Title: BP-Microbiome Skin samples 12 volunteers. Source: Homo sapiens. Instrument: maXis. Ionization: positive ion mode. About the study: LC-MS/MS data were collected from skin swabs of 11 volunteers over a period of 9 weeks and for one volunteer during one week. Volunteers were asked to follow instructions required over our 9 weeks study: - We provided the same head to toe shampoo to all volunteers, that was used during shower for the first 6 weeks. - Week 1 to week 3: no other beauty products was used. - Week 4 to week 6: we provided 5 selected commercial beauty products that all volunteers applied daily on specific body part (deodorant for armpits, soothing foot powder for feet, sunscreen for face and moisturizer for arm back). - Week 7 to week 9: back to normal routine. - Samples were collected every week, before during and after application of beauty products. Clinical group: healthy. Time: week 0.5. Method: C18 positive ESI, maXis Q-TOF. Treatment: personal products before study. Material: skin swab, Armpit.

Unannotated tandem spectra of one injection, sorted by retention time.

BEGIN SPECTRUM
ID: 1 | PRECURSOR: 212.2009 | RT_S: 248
m/z	rel_int
145.111	19
149.059	19
155.144	13
169.094	19
171.113	22
191.087	19
195.121	12
212.205	100
END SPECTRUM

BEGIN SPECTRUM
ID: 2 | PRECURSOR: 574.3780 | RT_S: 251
m/z	rel_int
87.088	19
89.055	30
102.068	40
103.076	28
111.075	17
133.086	36
147.098	20
177.112	26
212.138	19
221.140	15
271.199	16
291.153	15
317.716	20
432.853	19
467.295	16
540.197	15
547.346	15
574.381	100
END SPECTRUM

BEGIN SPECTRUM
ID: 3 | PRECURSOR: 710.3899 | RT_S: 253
m/z	rel_int
141.068	2
204.085	3
206.104	3
218.110	3
233.132	13
233.172	2
234.134	6
243.728	2
258.968	2
278.122	2
278.192	100
279.194	23
279.235	2
280.196	3
455.193	2
509.101	2
693.014	2
702.925	3
END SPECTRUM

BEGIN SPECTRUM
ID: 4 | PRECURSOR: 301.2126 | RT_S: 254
m/z	rel_int
95.083	35
97.921	44
128.028	25
129.067	72
130.051	50
137.133	46
147.075	56
148.076	28
172.170	46
197.047	29
198.963	23
229.119	29
241.169	28
252.929	31
255.086	31
284.184	40
299.179	31
301.215	100
END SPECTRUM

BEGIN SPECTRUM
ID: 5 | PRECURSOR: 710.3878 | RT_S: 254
m/z	rel_int
165.075	23
234.138	18
255.020	26
257.008	15
274.153	19
278.189	100
279.200	22
280.190	20
289.131	16
290.167	15
371.001	17
405.482	21
455.194	15
457.144	18
547.676	25
564.326	28
595.216	23
618.689	27
END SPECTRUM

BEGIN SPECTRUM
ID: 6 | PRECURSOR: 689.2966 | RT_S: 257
m/z	rel_int
124.075	11
133.090	14
142.942	8
175.094	10
188.101	13
216.916	8
264.998	9
271.133	9
285.026	12
345.003	12
388.200	10
417.222	9
434.207	11
494.729	8
547.053	9
640.224	12
684.661	14
689.302	100
END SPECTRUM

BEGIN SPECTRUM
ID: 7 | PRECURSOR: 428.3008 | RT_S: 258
m/z	rel_int
99.080	3
107.087	4
127.111	3
133.097	3
135.084	4
153.089	3
155.108	3
163.114	3
183.107	3
189.160	5
203.177	3
209.120	3
225.187	5
253.109	3
267.193	4
300.942	3
411.388	3
428.301	100
END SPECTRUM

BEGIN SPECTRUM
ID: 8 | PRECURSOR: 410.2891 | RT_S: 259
m/z	rel_int
93.069	17
105.070	24
139.043	19
144.102	18
155.110	23
169.107	18
189.125	18
217.097	20
243.210	18
256.218	16
321.205	13
348.063	13
351.163	15
355.172	14
363.307	15
371.990	16
382.919	21
410.291	100
END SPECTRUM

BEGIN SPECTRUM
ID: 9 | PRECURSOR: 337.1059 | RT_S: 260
m/z	rel_int
214.918	70
221.155	69
233.111	34
274.894	71
278.147	100
284.144	91
319.277	77
335.185	60
END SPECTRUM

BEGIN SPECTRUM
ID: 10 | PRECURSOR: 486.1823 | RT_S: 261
m/z	rel_int
124.075	67
133.049	54
136.925	69
154.928	100
177.160	55
190.953	54
195.960	67
231.977	54
275.092	65
278.180	54
329.153	56
358.736	55
429.147	74
429.176	57
446.164	57
448.367	58
449.302	55
466.333	69
END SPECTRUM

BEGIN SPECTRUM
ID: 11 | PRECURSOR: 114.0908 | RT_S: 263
m/z	rel_int
102.054	18
114.091	100
END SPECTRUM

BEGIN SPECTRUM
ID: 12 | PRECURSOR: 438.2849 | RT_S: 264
m/z	rel_int
82.027	50
137.960	39
140.069	52
149.133	44
159.112	36
171.113	36
200.137	43
203.141	41
235.098	36
255.175	40
265.144	45
277.084	48
313.070	46
328.000	35
341.232	36
419.154	36
435.268	42
438.286	100
END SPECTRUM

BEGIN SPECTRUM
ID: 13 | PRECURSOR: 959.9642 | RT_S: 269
m/z	rel_int
125.069	53
133.085	100
140.071	39
221.144	36
265.163	41
304.130	39
371.238	53
666.248	39
682.909	36
700.366	38
749.462	36
761.055	35
814.812	42
831.552	44
837.985	36
956.386	36
957.979	45
959.973	58
END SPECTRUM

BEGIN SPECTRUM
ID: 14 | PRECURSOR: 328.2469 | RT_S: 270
m/z	rel_int
85.027	66
167.140	58
168.144	89
185.163	87
188.994	46
199.103	66
208.118	64
226.219	66
236.025	74
239.138	49
242.904	58
269.170	100
285.321	80
286.898	74
293.120	66
309.209	63
311.184	72
311.223	54
END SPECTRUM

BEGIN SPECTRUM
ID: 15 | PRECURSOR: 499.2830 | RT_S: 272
m/z	rel_int
91.058	56
102.865	49
111.081	50
119.106	58
128.870	76
141.130	44
166.088	60
179.046	84
184.074	44
189.134	51
199.095	46
221.148	53
241.187	47
321.244	67
325.836	46
464.276	88
482.265	45
499.280	100
END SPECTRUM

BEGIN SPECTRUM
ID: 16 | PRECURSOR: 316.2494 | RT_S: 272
m/z	rel_int
90.977	27
95.084	61
103.074	24
107.046	24
109.098	29
119.054	33
129.067	40
130.049	51
147.073	29
149.059	25
149.077	39
151.147	100
152.149	35
159.117	26
175.157	25
186.181	30
274.074	32
284.888	24
END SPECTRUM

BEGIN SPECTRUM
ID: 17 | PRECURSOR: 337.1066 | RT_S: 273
m/z	rel_int
80.950	19
82.944	24
101.056	23
101.094	19
111.113	19
112.085	25
140.064	32
145.046	21
145.099	21
158.964	18
171.111	20
261.078	19
290.967	19
297.107	19
299.241	25
307.367	23
318.269	23
337.107	100
END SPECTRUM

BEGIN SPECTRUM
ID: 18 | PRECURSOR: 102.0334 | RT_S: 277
m/z	rel_int
79.018	81
84.961	79
88.020	100
97.027	99
END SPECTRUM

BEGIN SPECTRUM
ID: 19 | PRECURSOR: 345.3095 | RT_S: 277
m/z	rel_int
88.011	14
105.033	16
106.065	23
157.122	15
183.177	13
191.052	20
212.086	17
215.192	16
216.135	16
218.033	27
224.169	14
240.234	93
241.233	53
242.241	19
253.878	14
272.103	22
327.312	17
345.312	100
END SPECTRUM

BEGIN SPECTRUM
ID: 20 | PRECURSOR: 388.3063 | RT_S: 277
m/z	rel_int
80.947	37
85.028	39
131.999	56
144.100	37
149.026	39
209.188	100
249.124	37
261.100	39
270.185	46
280.936	33
283.238	58
311.227	26
335.178	46
337.157	28
344.195	60
353.204	42
372.972	31
386.194	46
END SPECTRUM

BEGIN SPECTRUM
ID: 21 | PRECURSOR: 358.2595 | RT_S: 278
m/z	rel_int
109.069	21
147.125	32
155.145	21
160.097	49
161.946	20
163.074	34
170.955	20
203.104	23
240.231	62
249.083	24
283.136	25
293.137	30
297.116	20
323.129	20
335.994	20
341.269	26
356.665	35
358.259	100
END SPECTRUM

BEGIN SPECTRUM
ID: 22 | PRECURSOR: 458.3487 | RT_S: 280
m/z	rel_int
85.038	19
87.044	27
102.070	37
124.077	23
157.050	24
162.105	24
291.024	19
299.234	29
335.196	24
376.879	24
389.020	19
391.053	18
393.144	19
430.907	23
439.233	20
443.271	25
456.252	26
458.344	100
END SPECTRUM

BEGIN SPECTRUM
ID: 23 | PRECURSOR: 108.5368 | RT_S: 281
m/z	rel_int
97.516	23
97.701	17
98.511	100
99.358	23
106.518	56
END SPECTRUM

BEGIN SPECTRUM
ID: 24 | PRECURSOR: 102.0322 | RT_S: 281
m/z	rel_int
79.018	53
84.958	52
88.021	100
89.019	42
97.028	58
100.037	66
END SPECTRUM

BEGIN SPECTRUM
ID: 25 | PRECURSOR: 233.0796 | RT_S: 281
m/z	rel_int
124.126	15
124.991	12
129.058	28
139.083	47
169.086	32
170.041	22
171.054	41
173.085	40
217.108	100
218.115	24
233.077	34
END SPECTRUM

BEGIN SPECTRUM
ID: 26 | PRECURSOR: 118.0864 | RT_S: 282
m/z	rel_int
99.216	29
118.087	100
END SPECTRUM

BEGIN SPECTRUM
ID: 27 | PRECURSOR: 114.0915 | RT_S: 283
m/z	rel_int
111.923	14
114.092	100
END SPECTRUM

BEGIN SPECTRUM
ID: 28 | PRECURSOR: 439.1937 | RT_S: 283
m/z	rel_int
132.983	8
140.088	7
143.113	14
241.240	6
263.070	13
350.824	12
382.231	7
383.219	6
388.667	6
390.853	7
397.198	6
398.233	6
399.249	7
419.236	9
420.306	10
437.253	4
437.315	10
439.194	100
END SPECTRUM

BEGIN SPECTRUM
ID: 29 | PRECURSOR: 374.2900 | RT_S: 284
m/z	rel_int
85.028	27
97.097	8
122.101	10
131.176	7
139.073	10
144.112	8
146.049	8
159.072	11
185.084	8
195.173	18
274.203	8
279.229	8
281.046	9
315.936	9
317.897	8
319.203	9
320.194	9
374.291	100
END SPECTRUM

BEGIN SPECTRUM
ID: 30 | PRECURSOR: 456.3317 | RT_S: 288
m/z	rel_int
93.065	10
99.082	17
111.075	12
119.084	20
135.116	9
136.119	10
144.083	12
144.104	12
145.047	9
151.113	15
204.128	11
217.192	10
277.213	14
280.902	9
359.180	12
365.276	13
380.922	13
456.331	100
END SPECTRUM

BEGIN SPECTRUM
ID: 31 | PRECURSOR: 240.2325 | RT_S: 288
m/z	rel_int
97.097	14
105.035	27
152.136	20
163.073	18
181.122	39
196.091	21
196.119	27
203.106	24
240.234	100
END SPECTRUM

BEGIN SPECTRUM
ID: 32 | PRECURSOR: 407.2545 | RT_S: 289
m/z	rel_int
97.063	27
116.045	16
119.084	23
139.052	47
155.140	16
156.107	19
177.091	14
223.206	20
231.155	21
251.202	16
297.116	21
327.150	25
339.146	14
359.154	20
387.253	16
390.052	18
392.281	18
407.256	100
END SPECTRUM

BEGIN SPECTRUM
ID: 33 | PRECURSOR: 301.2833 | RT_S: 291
m/z	rel_int
95.956	15
183.008	13
183.094	10
207.170	10
240.233	100
240.261	20
241.233	36
242.241	14
266.197	17
275.907	6
283.253	9
284.935	17
291.947	20
299.308	18
END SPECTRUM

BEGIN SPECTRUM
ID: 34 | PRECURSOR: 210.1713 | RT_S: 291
m/z	rel_int
84.078	42
100.098	100
109.102	24
138.131	35
149.062	25
165.141	26
169.997	34
175.039	38
175.100	46
193.107	29
200.134	39
END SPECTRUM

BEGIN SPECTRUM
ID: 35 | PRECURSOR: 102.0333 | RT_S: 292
m/z	rel_int
79.015	53
88.023	100
91.026	61
97.026	100
END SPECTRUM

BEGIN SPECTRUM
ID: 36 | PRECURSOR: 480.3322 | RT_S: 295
m/z	rel_int
85.027	14
89.058	15
93.071	13
107.068	16
121.103	14
140.074	17
145.102	19
154.124	12
171.098	12
213.158	12
232.129	18
277.216	14
287.127	16
289.149	13
323.118	13
415.241	12
477.466	14
480.334	100
END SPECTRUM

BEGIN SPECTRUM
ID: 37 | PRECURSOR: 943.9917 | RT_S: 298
m/z	rel_int
133.086	23
140.064	25
142.055	26
219.123	29
234.148	28
261.183	22
287.120	24
342.209	22
363.215	27
485.300	27
533.298	25
578.749	31
671.292	53
672.290	40
736.775	24
817.060	23
936.424	32
943.991	100
END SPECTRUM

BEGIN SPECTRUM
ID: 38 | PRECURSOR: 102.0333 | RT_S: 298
m/z	rel_int
79.018	100
79.065	16
84.964	51
88.024	49
100.031	64
END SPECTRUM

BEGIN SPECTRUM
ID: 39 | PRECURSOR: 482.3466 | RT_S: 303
m/z	rel_int
89.062	17
111.069	26
124.084	28
133.090	22
146.066	19
147.117	50
163.150	41
187.143	25
243.206	22
266.846	18
306.158	18
394.935	25
405.246	18
434.886	17
448.174	19
463.123	19
464.227	22
482.350	100
END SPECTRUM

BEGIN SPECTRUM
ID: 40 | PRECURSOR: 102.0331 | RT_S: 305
m/z	rel_int
79.016	8
88.023	100
91.028	45
97.008	40
100.027	9
END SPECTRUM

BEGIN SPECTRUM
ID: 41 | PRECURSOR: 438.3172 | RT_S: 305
m/z	rel_int
93.071	10
97.087	7
100.083	8
122.069	11
131.999	8
144.107	9
161.132	10
179.142	8
181.124	7
226.120	9
259.204	9
339.043	7
357.235	7
379.252	8
379.287	7
387.257	9
436.276	7
438.320	100
END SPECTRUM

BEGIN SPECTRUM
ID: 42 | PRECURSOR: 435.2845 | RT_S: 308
m/z	rel_int
91.052	34
99.086	63
133.102	52
139.055	59
143.111	38
149.130	36
159.009	52
161.132	64
179.142	67
226.919	37
237.218	48
252.237	34
334.992	30
353.690	55
397.162	51
417.263	38
433.283	30
435.284	100
END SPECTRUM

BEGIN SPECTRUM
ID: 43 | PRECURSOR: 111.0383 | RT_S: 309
m/z	rel_int
79.018	99
88.025	100
96.008	79
99.010	90
99.920	53
END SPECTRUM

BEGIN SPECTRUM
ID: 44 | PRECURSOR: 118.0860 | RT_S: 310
m/z	rel_int
117.684	51
118.088	100
END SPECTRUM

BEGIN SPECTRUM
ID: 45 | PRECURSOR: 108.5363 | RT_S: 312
m/z	rel_int
87.003	26
87.016	9
89.506	22
96.510	9
97.512	34
98.014	28
98.510	100
98.526	29
99.448	7
END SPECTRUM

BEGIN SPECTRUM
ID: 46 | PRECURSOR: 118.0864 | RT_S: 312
m/z	rel_int
101.064	18
118.086	100
END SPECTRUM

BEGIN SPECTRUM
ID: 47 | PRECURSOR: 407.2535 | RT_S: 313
m/z	rel_int
115.036	10
121.039	18
135.114	9
139.057	11
155.145	11
203.180	10
245.230	11
251.218	11
261.026	15
307.116	10
326.902	10
371.235	10
377.149	11
382.169	11
388.835	15
389.239	31
391.270	11
407.257	100
END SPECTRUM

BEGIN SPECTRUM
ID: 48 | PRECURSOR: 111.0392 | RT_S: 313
m/z	rel_int
79.019	100
87.003	44
88.021	47
96.008	53
97.022	41
99.014	37
102.030	15
END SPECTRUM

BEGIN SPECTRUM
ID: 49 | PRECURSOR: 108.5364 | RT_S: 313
m/z	rel_int
86.516	44
89.507	29
92.873	3
95.012	24
97.514	41
98.012	27
98.512	100
108.534	28
END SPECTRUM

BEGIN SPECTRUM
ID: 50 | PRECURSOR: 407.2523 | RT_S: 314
m/z	rel_int
97.104	21
121.037	44
133.107	33
151.101	20
190.947	16
207.172	20
224.205	19
252.935	22
253.046	15
351.089	15
354.277	16
363.121	15
369.104	14
375.117	21
381.206	20
389.248	40
405.334	14
407.252	100
END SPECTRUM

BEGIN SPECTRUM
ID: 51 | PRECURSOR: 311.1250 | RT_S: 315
m/z	rel_int
80.947	82
81.067	62
142.947	83
149.133	100
164.154	34
168.041	82
173.143	97
186.993	69
195.098	80
207.906	42
210.926	69
214.158	66
268.238	77
281.176	86
292.185	45
293.195	58
294.200	68
END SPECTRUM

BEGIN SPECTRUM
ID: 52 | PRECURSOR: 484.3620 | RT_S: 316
m/z	rel_int
89.058	10
95.086	14
99.083	10
101.062	12
125.098	12
145.050	14
173.132	10
203.180	13
212.071	12
217.135	11
245.227	12
261.184	11
285.220	12
309.003	10
339.256	11
443.862	10
479.984	11
484.361	100
END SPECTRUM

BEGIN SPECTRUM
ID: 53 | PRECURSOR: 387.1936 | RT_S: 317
m/z	rel_int
119.929	27
150.132	29
175.018	40
176.016	32
177.017	57
193.021	20
275.073	47
322.214	43
329.409	12
331.128	93
332.137	60
333.136	28
335.203	27
339.197	44
346.141	30
371.236	43
375.872	44
387.196	100
END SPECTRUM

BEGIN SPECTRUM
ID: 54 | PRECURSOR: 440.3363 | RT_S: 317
m/z	rel_int
95.085	10
97.104	9
99.079	8
109.100	8
117.090	8
121.104	9
163.109	8
165.123	8
213.969	8
217.989	8
243.124	8
243.210	19
279.229	9
340.318	8
359.098	8
381.259	12
438.343	13
440.339	100
END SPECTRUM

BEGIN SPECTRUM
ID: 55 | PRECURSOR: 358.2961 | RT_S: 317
m/z	rel_int
85.028	20
112.079	28
147.081	24
163.096	17
171.119	23
171.137	18
179.179	16
194.899	24
197.187	14
276.839	20
285.039	19
288.921	16
297.205	21
298.925	21
299.216	19
323.136	17
356.280	27
358.300	100
END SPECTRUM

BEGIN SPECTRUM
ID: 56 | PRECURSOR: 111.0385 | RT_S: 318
m/z	rel_int
77.998	50
79.019	42
88.022	57
91.024	52
99.010	100
105.015	45
106.028	52
END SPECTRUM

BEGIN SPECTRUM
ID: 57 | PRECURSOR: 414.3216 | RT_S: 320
m/z	rel_int
119.086	10
135.086	9
137.097	9
137.131	7
145.053	8
155.147	6
157.053	7
165.124	6
192.183	9
213.966	7
220.931	8
295.122	7
314.391	8
347.092	7
349.842	6
355.250	7
397.299	7
414.320	100
END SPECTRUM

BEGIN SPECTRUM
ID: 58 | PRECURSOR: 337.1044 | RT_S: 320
m/z	rel_int
97.102	42
157.030	31
189.035	48
209.117	41
210.900	42
240.952	33
287.013	41
289.828	38
305.116	34
311.191	28
318.681	35
319.270	44
320.682	16
322.132	8
331.201	33
335.218	38
335.269	28
337.105	100
END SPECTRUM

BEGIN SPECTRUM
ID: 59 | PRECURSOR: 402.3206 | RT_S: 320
m/z	rel_int
123.083	46
204.122	42
247.011	34
260.115	51
294.855	29
299.354	52
304.151	56
305.244	58
318.198	33
324.878	36
325.237	30
333.785	26
380.155	18
382.153	35
383.297	50
389.180	36
402.321	100
END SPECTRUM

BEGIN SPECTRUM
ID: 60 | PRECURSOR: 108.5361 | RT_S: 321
m/z	rel_int
98.510	100
104.033	47
106.518	39
END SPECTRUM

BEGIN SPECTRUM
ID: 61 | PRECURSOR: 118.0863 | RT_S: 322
m/z	rel_int
99.046	17
118.086	100
END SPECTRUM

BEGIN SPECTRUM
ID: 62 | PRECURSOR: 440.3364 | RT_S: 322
m/z	rel_int
137.132	31
140.102	33
176.927	28
218.194	34
219.052	28
231.249	41
278.837	43
286.107	32
307.189	34
318.056	27
338.304	27
371.231	31
411.327	26
425.346	35
438.191	31
438.219	25
438.322	60
440.332	100
END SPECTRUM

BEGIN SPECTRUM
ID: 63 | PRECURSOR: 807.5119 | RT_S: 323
m/z	rel_int
127.053	5
133.086	5
211.065	4
234.181	4
248.199	4
268.257	7
290.245	15
335.302	18
336.315	5
350.325	4
392.277	6
393.311	100
394.216	6
394.312	33
413.264	4
455.276	5
569.176	6
651.389	4
END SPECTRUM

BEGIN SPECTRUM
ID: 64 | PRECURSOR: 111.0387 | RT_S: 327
m/z	rel_int
86.999	26
88.023	100
97.028	41
99.009	32
100.057	7
100.107	7
END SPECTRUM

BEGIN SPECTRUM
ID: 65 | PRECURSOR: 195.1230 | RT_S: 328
m/z	rel_int
95.047	41
130.015	39
136.077	48
137.113	38
149.026	36
167.075	100
177.139	37
195.123	34
END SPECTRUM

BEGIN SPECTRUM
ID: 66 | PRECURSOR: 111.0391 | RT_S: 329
m/z	rel_int
79.019	85
99.968	100
100.013	25
107.019	39
END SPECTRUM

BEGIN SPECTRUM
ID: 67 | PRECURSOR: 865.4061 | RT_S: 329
m/z	rel_int
107.033	34
111.045	32
155.071	100
168.102	31
173.081	90
175.078	34
217.107	69
261.144	30
293.202	26
313.137	30
519.361	33
601.123	26
686.399	26
688.328	25
822.422	31
850.571	26
863.462	25
865.403	84
END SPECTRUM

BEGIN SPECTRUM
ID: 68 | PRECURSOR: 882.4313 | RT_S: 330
m/z	rel_int
131.073	37
155.070	78
173.077	37
199.162	44
217.104	100
342.151	36
346.904	40
529.015	40
535.937	61
567.248	34
628.339	48
822.360	34
823.523	34
847.264	35
865.400	43
866.390	63
867.402	55
882.423	97
END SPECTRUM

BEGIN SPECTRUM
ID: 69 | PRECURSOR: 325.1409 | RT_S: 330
m/z	rel_int
95.084	33
137.095	30
142.938	27
163.023	27
234.023	24
242.901	17
268.261	28
271.202	23
279.017	23
279.126	25
285.278	22
297.829	39
305.866	27
309.224	25
323.097	37
325.137	100
END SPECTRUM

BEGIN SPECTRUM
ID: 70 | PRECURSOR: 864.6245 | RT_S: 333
m/z	rel_int
133.086	37
133.104	43
217.103	36
245.140	41
260.927	28
301.184	47
321.968	31
340.234	25
486.202	42
489.262	27
540.170	25
547.620	38
554.817	31
593.031	27
801.745	25
847.598	38
862.528	31
864.624	100
END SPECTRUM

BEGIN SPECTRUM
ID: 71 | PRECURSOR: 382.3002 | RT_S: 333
m/z	rel_int
108.921	26
133.097	48
174.942	34
177.168	32
203.180	43
221.194	47
251.143	49
259.170	29
298.169	44
305.265	31
318.975	38
323.226	100
324.918	42
325.140	66
325.176	28
326.152	43
380.252	45
382.297	93
END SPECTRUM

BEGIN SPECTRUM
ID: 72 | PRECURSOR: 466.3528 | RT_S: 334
m/z	rel_int
155.108	27
178.172	36
211.108	25
237.166	27
249.105	38
259.980	32
264.141	25
305.248	24
337.099	27
338.136	29
338.915	32
342.692	30
361.146	23
363.219	41
409.097	24
413.329	41
450.715	26
466.348	100
END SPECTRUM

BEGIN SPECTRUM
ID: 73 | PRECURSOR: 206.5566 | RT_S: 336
m/z	rel_int
105.034	100
160.983	17
165.996	34
166.039	21
195.048	44
197.017	79
204.065	34
205.055	53
END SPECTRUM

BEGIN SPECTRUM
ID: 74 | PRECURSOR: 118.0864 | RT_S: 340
m/z	rel_int
86.642	15
118.085	100
END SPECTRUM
